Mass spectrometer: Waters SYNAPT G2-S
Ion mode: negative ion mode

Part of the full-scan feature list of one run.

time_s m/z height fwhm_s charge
811 162.839 4.9e2 7 -
811 186.856 4.9e2 9 -
811 408.786 4.9e2 10 -
811 340.854 4.7e2 10 -
811 486.761 3.3e2 7 -
812 336.858 3.6e3 10 1
812 340.834 1.8e3 11 1
812 180.900 1.6e3 9 -
812 207.994 1.4e3 8 2
812 466.814 8.7e2 10 -
812 482.787 7.2e2 9 -
812 554.713 6.6e2 8 1
812 334.863 6.4e2 8 -
812 335.861 5.8e2 9 -
812 308.861 5.6e2 12 -
812 188.933 5.0e2 8 -
812 421.792 4.3e2 5 -
812 484.787 4.1e2 6 -
812 538.741 3.6e2 7 -
812 408.822 3.5e2 8 -
812 199.007 3.3e2 10 -
812 410.801 3.0e2 12 -
813 102.949 2.0e3 13 -
813 342.814 1.1e3 12 1
813 476.772 5.9e2 12 -
813 166.910 5.1e2 15 -
813 196.921 5.1e2 12 -
813 294.829 4.8e2 14 -
813 180.973 4.3e2 31 -
813 134.866 3.3e2 16 -
813 453.787 3.2e2 7 -
813 440.757 3.0e2 8 -
814 152.895 1.9e3 31 -
814 196.885 1.6e3 34 -
814 240.911 8.8e2 13 -
814 200.500 4.2e2 6 -
814 258.915 3.3e2 14 -
815 411.976 1.6e3 20 1
815 194.905 1.6e3 18 -
815 150.916 1.1e3 14 -
